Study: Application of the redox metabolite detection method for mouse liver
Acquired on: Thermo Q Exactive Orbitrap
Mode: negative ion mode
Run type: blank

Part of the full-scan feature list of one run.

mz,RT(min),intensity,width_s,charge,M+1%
299.888,17.72,1.1e4,9,-,-
125.061,17.75,2.3e4,24,-,-
162.093,17.75,1.8e4,29,-,-
130.051,17.75,1.7e4,15,-,-
211.134,17.75,1.6e4,27,-,-
315.885,17.75,1.6e4,5,-,-
151.051,17.75,1.3e4,23,-,-
292.891,17.75,1.3e4,5,-,-
83.050,17.75,1.1e4,6,-,-
157.051,17.77,2.1e4,9,-,-
328.888,17.77,2.0e4,14,-,-
145.087,17.77,1.7e4,11,-,-
255.901,17.77,1.5e4,6,-,-
276.932,17.77,1.5e4,12,-,-
221.155,17.77,1.4e4,6,-,-
97.041,17.77,1.2e4,8,-,-
266.151,17.80,1.2e4,15,-,-
269.212,17.80,1.2e4,18,-,-
286.923,17.80,1.2e4,17,-,-
346.877,17.80,1.1e4,8,-,-
253.145,17.80,1.1e4,5,-,-
309.174,17.82,1.7e4,5,-,-
164.036,17.82,1.5e4,8,-,-
187.061,17.82,1.3e4,11,-,-
292.917,17.82,1.2e4,9,-,-
392.864,17.85,2.4e4,43,-,-
166.044,17.85,1.6e4,11,-,-
116.072,17.85,1.4e4,18,-,-
377.861,17.85,1.2e4,15,-,-
192.103,17.85,1.2e4,17,-,-
212.075,17.85,1.2e4,15,-,-
268.925,17.90,2.1e4,6,-,-
130.051,17.90,1.8e4,47,-,-
254.221,17.90,1.3e4,13,-,-
322.863,17.90,1.2e4,17,-,-
434.843,17.90,1.2e4,23,-,-
141.056,17.92,1.9e4,12,-,-
260.929,17.92,1.7e4,8,-,-
165.997,17.92,1.7e4,14,-,-
113.036,17.92,1.5e4,9,-,-
